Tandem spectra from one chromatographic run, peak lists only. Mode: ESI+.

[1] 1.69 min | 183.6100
pico 95.0546 intens. 3
pico 110.0704 intens. 100
pico 111.0724 intens. 9
pico 116.0679 intens. 5
pico 119.0484 intens. 14
pico 123.0432 intens. 15
pico 129.0436 intens. 2
pico 131.9753 intens. 3
pico 136.0743 intens. 19
pico 137.0758 intens. 2
pico 147.0416 intens. 3
pico 156.0780 intens. 9
pico 162.1016 intens. 3
pico 165.0522 intens. 2
pico 178.1363 intens. 3

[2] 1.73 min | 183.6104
pico 95.0586 intens. 3
pico 97.9690 intens. 4
pico 110.0710 intens. 100
pico 111.0734 intens. 4
pico 116.0709 intens. 3
pico 116.9689 intens. 2
pico 119.0487 intens. 4
pico 123.0424 intens. 6
pico 131.9744 intens. 6
pico 136.0748 intens. 14
pico 137.0772 intens. 4
pico 147.0448 intens. 4
pico 156.0763 intens. 9
pico 166.0554 intens. 3
pico 178.1317 intens. 3

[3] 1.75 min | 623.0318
pico 269.9350 intens. 5
pico 289.9430 intens. 7
pico 291.9382 intens. 5
pico 329.9586 intens. 4
pico 331.9524 intens. 13
pico 351.9589 intens. 10
pico 353.9544 intens. 5
pico 373.9635 intens. 5
pico 393.9699 intens. 22
pico 395.9659 intens. 4
pico 413.9763 intens. 16
pico 415.9698 intens. 15
pico 455.9869 intens. 22
pico 457.9816 intens. 7
pico 475.9921 intens. 24
pico 477.9885 intens. 43
pico 478.9857 intens. 5
pico 540.0050 intens. 100
pico 541.0071 intens. 13
pico 558.0171 intens. 34
pico 559.0157 intens. 5
pico 623.0303 intens. 99

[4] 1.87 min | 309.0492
pico 110.0716 intens. 14
pico 110.9712 intens. 10
pico 119.0013 intens. 24
pico 128.9891 intens. 14
pico 131.0870 intens. 7
pico 136.0734 intens. 12
pico 137.0117 intens. 8
pico 156.0750 intens. 8
pico 165.0069 intens. 46
pico 166.0619 intens. 8
pico 181.0964 intens. 11
pico 183.0166 intens. 100
pico 185.0154 intens. 10
pico 191.0235 intens. 28
pico 192.0742 intens. 8
pico 193.0013 intens. 7
pico 201.0246 intens. 16
pico 209.0335 intens. 14
pico 219.0164 intens. 10
pico 235.1300 intens. 8
pico 255.0403 intens. 7
pico 257.0444 intens. 8

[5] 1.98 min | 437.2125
pico 156.0752 intens. 10
pico 173.1299 intens. 13
pico 181.0645 intens. 14
pico 251.1391 intens. 100
pico 252.1418 intens. 14
pico 265.1525 intens. 15
pico 281.1506 intens. 53
pico 282.1637 intens. 13
pico 293.1497 intens. 83
pico 311.1610 intens. 58
pico 312.1711 intens. 10
pico 323.1676 intens. 13
pico 341.1725 intens. 78
pico 342.1814 intens. 11
pico 359.1949 intens. 20
pico 371.1846 intens. 16
pico 372.1878 intens. 16
pico 383.1834 intens. 22
pico 401.1906 intens. 63
pico 402.1969 intens. 21
pico 419.1989 intens. 28
pico 437.2161 intens. 12

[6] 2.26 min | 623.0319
pico 269.9377 intens. 4
pico 287.9472 intens. 5
pico 289.9442 intens. 6
pico 290.9252 intens. 5
pico 331.9543 intens. 13
pico 351.9585 intens. 9
pico 353.9533 intens. 4
pico 373.9637 intens. 5
pico 393.9705 intens. 25
pico 395.9671 intens. 4
pico 413.9774 intens. 17
pico 415.9727 intens. 14
pico 455.9881 intens. 21
pico 457.9835 intens. 7
pico 475.9937 intens. 26
pico 477.9894 intens. 38
pico 478.9846 intens. 5
pico 540.0067 intens. 100
pico 541.0078 intens. 11
pico 558.0166 intens. 33
pico 559.0161 intens. 5
pico 623.0319 intens. 97

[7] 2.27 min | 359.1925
pico 105.0328 intens. 7
pico 113.0306 intens. 6
pico 129.1033 intens. 16
pico 130.0490 intens. 13
pico 141.1011 intens. 8
pico 143.1208 intens. 32
pico 144.1225 intens. 7
pico 145.0981 intens. 10
pico 157.9838 intens. 6
pico 169.1320 intens. 9
pico 171.0811 intens. 6
pico 183.1465 intens. 9
pico 185.0566 intens. 7
pico 189.0867 intens. 100
pico 190.0877 intens. 7
pico 211.1086 intens. 10
pico 228.1418 intens. 7
pico 231.0991 intens. 14
pico 244.1306 intens. 11
pico 258.0002 intens. 13
pico 259.0035 intens. 9
pico 323.1360 intens. 9

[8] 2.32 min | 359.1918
pico 112.0490 intens. 8
pico 129.1044 intens. 10
pico 130.0500 intens. 6
pico 130.1060 intens. 6
pico 132.1003 intens. 6
pico 143.1148 intens. 20
pico 147.0770 intens. 10
pico 151.9774 intens. 12
pico 157.1293 intens. 7
pico 183.1467 intens. 24
pico 188.9699 intens. 11
pico 189.0862 intens. 100
pico 190.0879 intens. 12
pico 207.0756 intens. 7
pico 210.0842 intens. 6
pico 216.0171 intens. 6
pico 220.0079 intens. 8
pico 226.1162 intens. 6
pico 231.0092 intens. 7
pico 240.0346 intens. 10
pico 257.9931 intens. 9
pico 261.1414 intens. 11

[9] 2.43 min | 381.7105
pico 119.0489 intens. 5
pico 129.1034 intens. 30
pico 136.0762 intens. 100
pico 137.0767 intens. 9
pico 147.0425 intens. 13
pico 147.0788 intens. 5
pico 181.0965 intens. 11
pico 202.0866 intens. 10
pico 211.1183 intens. 4
pico 215.1400 intens. 29
pico 216.1414 intens. 4
pico 222.1241 intens. 6
pico 226.1576 intens. 7
pico 231.1277 intens. 4
pico 239.1146 intens. 11
pico 239.1475 intens. 17
pico 240.0992 intens. 7
pico 240.1334 intens. 17
pico 257.1301 intens. 4
pico 297.1491 intens. 6
pico 350.1740 intens. 5
pico 351.1643 intens. 5

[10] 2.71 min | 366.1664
pico 103.0536 intens. 5
pico 110.0695 intens. 3
pico 120.0804 intens. 100
pico 121.0837 intens. 12
pico 124.1136 intens. 3
pico 129.1048 intens. 3
pico 136.0630 intens. 3
pico 166.0831 intens. 21
pico 167.0804 intens. 4
pico 178.1347 intens. 3
pico 183.1535 intens. 3
pico 188.0841 intens. 3
pico 207.1314 intens. 3
pico 210.1236 intens. 3
pico 214.1263 intens. 3
pico 221.1008 intens. 3
pico 223.1520 intens. 4
pico 226.1162 intens. 3
pico 247.0594 intens. 4
pico 268.9626 intens. 3
pico 281.1551 intens. 8
pico 283.1725 intens. 3

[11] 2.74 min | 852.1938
pico 213.1578 intens. 3
pico 229.1541 intens. 8
pico 230.1543 intens. 3
pico 231.1701 intens. 100
pico 232.1748 intens. 15
pico 622.0296 intens. 34
pico 623.0368 intens. 6

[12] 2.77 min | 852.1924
pico 185.1644 intens. 4
pico 229.1517 intens. 15
pico 231.1006 intens. 2
pico 231.1694 intens. 100
pico 232.1702 intens. 16
pico 233.1740 intens. 4
pico 527.2582 intens. 2
pico 622.0237 intens. 43
pico 623.0374 intens. 5

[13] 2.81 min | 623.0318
pico 287.9461 intens. 4
pico 289.9435 intens. 7
pico 290.9277 intens. 4
pico 291.9376 intens. 4
pico 331.9534 intens. 11
pico 351.9598 intens. 9
pico 353.9538 intens. 5
pico 373.9658 intens. 4
pico 393.9697 intens. 22
pico 395.9667 intens. 5
pico 413.9757 intens. 15
pico 415.9727 intens. 13
pico 455.9863 intens. 20
pico 457.9817 intens. 7
pico 475.9931 intens. 23
pico 477.9881 intens. 43
pico 478.9862 intens. 4
pico 540.0050 intens. 100
pico 541.0068 intens. 12
pico 558.0165 intens. 36
pico 559.0195 intens. 4
pico 623.0311 intens. 91

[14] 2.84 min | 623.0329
pico 269.9359 intens. 4
pico 289.9424 intens. 7
pico 290.9268 intens. 4
pico 311.9471 intens. 3
pico 329.9573 intens. 4
pico 331.9530 intens. 11
pico 351.9595 intens. 8
pico 353.9546 intens. 5
pico 373.9644 intens. 5
pico 393.9695 intens. 19
pico 395.9659 intens. 4
pico 413.9773 intens. 13
pico 415.9734 intens. 13
pico 455.9867 intens. 20
pico 457.9844 intens. 5
pico 475.9944 intens. 23
pico 477.9906 intens. 36
pico 478.9861 intens. 4
pico 540.0064 intens. 98
pico 541.0101 intens. 12
pico 558.0167 intens. 36
pico 623.0322 intens. 100

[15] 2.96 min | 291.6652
pico 110.0730 intens. 19
pico 120.0784 intens. 8
pico 129.1005 intens. 62
pico 136.0748 intens. 23
pico 139.0865 intens. 10
pico 167.0802 intens. 10
pico 169.1289 intens. 9
pico 195.1165 intens. 14
pico 215.1385 intens. 76
pico 216.1432 intens. 19
pico 222.1240 intens. 8
pico 239.1563 intens. 10
pico 240.0954 intens. 8
pico 240.1364 intens. 100
pico 241.1361 intens. 28
pico 247.1092 intens. 17
pico 254.1464 intens. 16
pico 255.1561 intens. 9
pico 260.1155 intens. 9
pico 261.9605 intens. 8
pico 275.1061 intens. 8
pico 276.1058 intens. 10

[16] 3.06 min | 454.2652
pico 110.0718 intens. 4
pico 120.0715 intens. 4
pico 129.1033 intens. 16
pico 130.0506 intens. 4
pico 168.0706 intens. 7
pico 169.1343 intens. 7
pico 173.1329 intens. 4
pico 181.1360 intens. 9
pico 205.0991 intens. 3
pico 209.0932 intens. 4
pico 213.9490 intens. 3
pico 215.1387 intens. 100
pico 216.1429 intens. 11
pico 217.1430 intens. 3
pico 222.1192 intens. 3
pico 225.0919 intens. 3
pico 240.1329 intens. 20
pico 254.1539 intens. 10
pico 255.1471 intens. 4
pico 265.1148 intens. 3
pico 337.1860 intens. 7
pico 441.2282 intens. 3

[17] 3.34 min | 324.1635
pico 110.0733 intens. 4
pico 112.0864 intens. 5
pico 155.1180 intens. 3
pico 157.1052 intens. 5
pico 174.1339 intens. 3
pico 178.0876 intens. 3
pico 183.1230 intens. 7
pico 183.1507 intens. 10
pico 184.1227 intens. 4
pico 184.1570 intens. 3
pico 195.0782 intens. 4
pico 200.1501 intens. 13
pico 210.0864 intens. 5
pico 213.0886 intens. 11
pico 229.1528 intens. 9
pico 230.1567 intens. 3
pico 254.1215 intens. 3
pico 255.1078 intens. 9
pico 271.1494 intens. 7
pico 272.1348 intens. 100
pico 273.1364 intens. 12
pico 311.1806 intens. 4

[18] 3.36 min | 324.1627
pico 157.1068 intens. 3
pico 183.1215 intens. 3
pico 183.1505 intens. 10
pico 200.1512 intens. 8
pico 210.0884 intens. 2
pico 213.0861 intens. 9
pico 227.1129 intens. 4
pico 229.1542 intens. 9
pico 231.1255 intens. 2
pico 244.1448 intens. 3
pico 245.1459 intens. 3
pico 254.1271 intens. 2
pico 255.1089 intens. 6
pico 271.1492 intens. 8
pico 272.1357 intens. 100
pico 273.1372 intens. 17
pico 289.1602 intens. 3

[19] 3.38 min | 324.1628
pico 110.0724 intens. 3
pico 112.0865 intens. 3
pico 174.1345 intens. 2
pico 178.0885 intens. 3
pico 183.1233 intens. 3
pico 183.1495 intens. 6
pico 195.0745 intens. 2
pico 199.0719 intens. 2
pico 200.1497 intens. 11
pico 210.0878 intens. 4
pico 212.1021 intens. 3
pico 213.0864 intens. 9
pico 227.1115 intens. 3
pico 229.1532 intens. 9
pico 244.1391 intens. 2
pico 245.1468 intens. 3
pico 254.1225 intens. 3
pico 255.1100 intens. 6
pico 269.1611 intens. 2
pico 271.1500 intens. 5
pico 272.1348 intens. 100
pico 273.1384 intens. 13

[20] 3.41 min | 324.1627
pico 112.0864 intens. 4
pico 129.1020 intens. 2
pico 174.1342 intens. 2
pico 178.0892 intens. 3
pico 183.1237 intens. 5
pico 183.1484 intens. 7
pico 195.0764 intens. 2
pico 199.0703 intens. 3
pico 200.1497 intens. 11
pico 210.0884 intens. 3
pico 213.0869 intens. 7
pico 227.1147 intens. 3
pico 229.1543 intens. 6
pico 244.1398 intens. 3
pico 254.1242 intens. 3
pico 255.1074 intens. 5
pico 269.1598 intens. 3
pico 271.1497 intens. 5
pico 272.1349 intens. 100
pico 273.1381 intens. 13
pico 274.1400 intens. 2
pico 292.1642 intens. 3

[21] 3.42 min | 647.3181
pico 181.0946 intens. 3
pico 183.1209 intens. 3
pico 200.1511 intens. 3
pico 227.1113 intens. 7
pico 229.1547 intens. 6
pico 244.1420 intens. 19
pico 255.1088 intens. 12
pico 272.1364 intens. 12
pico 329.1896 intens. 3
pico 419.1767 intens. 3
pico 453.2158 intens. 3
pico 470.2357 intens. 9
pico 527.2620 intens. 3
pico 534.2324 intens. 6
pico 556.2991 intens. 4
pico 566.2874 intens. 20
pico 567.2989 intens. 5
pico 583.3183 intens. 100
pico 584.3255 intens. 24
pico 585.3254 intens. 7
pico 630.2986 intens. 4
pico 647.3194 intens. 52

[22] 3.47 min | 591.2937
pico 110.0704 intens. 15
pico 148.0586 intens. 5
pico 157.0972 intens. 7
pico 178.1350 intens. 7
pico 185.0920 intens. 30
pico 223.1548 intens. 41
pico 224.1571 intens. 8
pico 235.0921 intens. 23
pico 239.1502 intens. 5
pico 240.1348 intens. 5
pico 251.1492 intens. 26
pico 314.1351 intens. 10
pico 332.1459 intens. 100
pico 333.1480 intens. 19
pico 361.1980 intens. 12
pico 379.2103 intens. 9
pico 424.7121 intens. 6
pico 425.2148 intens. 5
pico 483.2225 intens. 5
pico 501.2281 intens. 6
pico 582.2867 intens. 7
pico 591.2930 intens. 17

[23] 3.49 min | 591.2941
pico 110.0712 intens. 21
pico 148.0587 intens. 5
pico 157.0980 intens. 9
pico 178.1353 intens. 5
pico 185.0917 intens. 15
pico 187.1089 intens. 5
pico 223.1552 intens. 34
pico 224.1558 intens. 4
pico 235.0929 intens. 30
pico 240.1332 intens. 6
pico 251.1499 intens. 23
pico 314.1336 intens. 9
pico 332.1449 intens. 100
pico 333.1496 intens. 15
pico 361.2004 intens. 10
pico 362.2003 intens. 4
pico 379.2081 intens. 6
pico 424.7198 intens. 4
pico 472.2422 intens. 5
pico 484.2071 intens. 5
pico 582.2921 intens. 5
pico 591.2946 intens. 22

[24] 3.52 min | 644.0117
pico 129.1039 intens. 24
pico 141.1011 intens. 13
pico 155.0779 intens. 13
pico 171.0781 intens. 14
pico 171.1183 intens. 10
pico 183.1269 intens. 10
pico 212.1000 intens. 15
pico 213.0892 intens. 13
pico 229.1528 intens. 11
pico 231.0988 intens. 10
pico 244.1382 intens. 39
pico 245.1398 intens. 11
pico 255.1111 intens. 18
pico 272.1367 intens. 21
pico 285.1219 intens. 12
pico 310.1472 intens. 11
pico 332.1622 intens. 16
pico 470.2423 intens. 24
pico 556.2862 intens. 14
pico 566.2927 intens. 25
pico 583.3213 intens. 100
pico 644.0054 intens. 21

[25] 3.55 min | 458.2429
pico 129.1011 intens. 15
pico 131.1170 intens. 6
pico 147.0733 intens. 5
pico 183.1511 intens. 6
pico 185.0940 intens. 4
pico 187.1073 intens. 5
pico 203.1023 intens. 100
pico 204.1052 intens. 10
pico 225.1242 intens. 4
pico 230.1154 intens. 8
pico 239.1481 intens. 9
pico 240.1350 intens. 18
pico 242.1491 intens. 12
pico 244.1296 intens. 17
pico 244.1583 intens. 3
pico 245.0775 intens. 5
pico 257.1613 intens. 4
pico 258.1496 intens. 5
pico 294.1765 intens. 4
pico 369.1768 intens. 4
pico 373.1736 intens. 12
pico 444.2452 intens. 7

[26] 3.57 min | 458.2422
pico 110.0726 intens. 6
pico 129.1008 intens. 21
pico 131.1173 intens. 7
pico 147.0782 intens. 7
pico 183.1447 intens. 7
pico 185.0917 intens. 7
pico 185.1637 intens. 6
pico 199.1056 intens. 6
pico 201.1251 intens. 10
pico 203.1013 intens. 100
pico 204.1055 intens. 6
pico 225.1252 intens. 6
pico 230.1122 intens. 19
pico 239.1472 intens. 7
pico 240.1342 intens. 14
pico 242.1492 intens. 13
pico 244.1270 intens. 21
pico 245.0784 intens. 6
pico 257.1598 intens. 6
pico 369.1755 intens. 6
pico 373.1735 intens. 16
pico 444.2386 intens. 12

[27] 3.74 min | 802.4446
pico 129.1014 intens. 3
pico 147.0760 intens. 6
pico 181.1348 intens. 3
pico 183.1492 intens. 3
pico 227.1013 intens. 3
pico 233.1290 intens. 5
pico 244.1295 intens. 100
pico 245.1322 intens. 13
pico 261.1245 intens. 9
pico 281.1984 intens. 5
pico 299.2071 intens. 9
pico 396.2579 intens. 3
pico 407.1947 intens. 6
pico 460.2566 intens. 4
pico 504.2451 intens. 36
pico 505.2493 intens. 11
pico 531.3276 intens. 6
pico 559.3238 intens. 19
pico 560.3271 intens. 6
pico 561.3337 intens. 2
pico 603.3132 intens. 4
pico 802.4471 intens. 52

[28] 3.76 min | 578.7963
pico 129.1026 intens. 7
pico 148.0604 intens. 6
pico 187.1082 intens. 10
pico 187.1423 intens. 5
pico 197.1280 intens. 4
pico 215.1035 intens. 9
pico 215.1399 intens. 5
pico 217.0822 intens. 4
pico 217.1179 intens. 100
pico 218.1225 intens. 10
pico 226.1149 intens. 5
pico 247.1276 intens. 5
pico 312.1556 intens. 9
pico 330.1675 intens. 16
pico 331.1647 intens. 8
pico 337.1506 intens. 5
pico 354.1752 intens. 4
pico 401.2391 intens. 6
pico 429.2294 intens. 6
pico 469.2026 intens. 9
pico 576.2903 intens. 6
pico 578.7977 intens. 8

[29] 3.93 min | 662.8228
pico 110.0711 intens. 23
pico 116.0699 intens. 20
pico 185.0931 intens. 14
pico 203.1019 intens. 100
pico 204.1066 intens. 11
pico 231.0963 intens. 74
pico 235.1191 intens. 19
pico 244.0922 intens. 23
pico 245.0752 intens. 24
pico 253.1294 intens. 33
pico 346.1230 intens. 40
pico 358.1611 intens. 13
pico 372.1865 intens. 11
pico 374.1223 intens. 11
pico 391.1487 intens. 14
pico 475.1647 intens. 30
pico 605.2900 intens. 21
pico 609.3359 intens. 12
pico 622.3335 intens. 11
pico 660.3188 intens. 24
pico 661.3193 intens. 13
pico 662.8220 intens. 70

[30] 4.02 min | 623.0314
pico 269.9373 intens. 4
pico 289.9444 intens. 5
pico 291.9403 intens. 4
pico 329.9609 intens. 4
pico 331.9544 intens. 10
pico 333.9530 intens. 4
pico 351.9618 intens. 8
pico 353.9572 intens. 4
pico 393.9727 intens. 18
pico 395.9655 intens. 4
pico 413.9767 intens. 10
pico 415.9745 intens. 13
pico 455.9888 intens. 20
pico 457.9850 intens. 6
pico 475.9933 intens. 19
pico 477.9902 intens. 37
pico 478.9886 intens. 5
pico 540.0063 intens. 90
pico 541.0096 intens. 11
pico 558.0173 intens. 30
pico 623.0327 intens. 100

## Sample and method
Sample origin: Staphylococcus aureus
MS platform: maXis
Time: day 11
Medium: BHI broth, anaerobic
Extract: methanol-water (4:1)
Material: culture supernatant
Treatment: monoculture
Strain: JE2
Study: C.acnes and S.aureus BHI coculture
MassIVE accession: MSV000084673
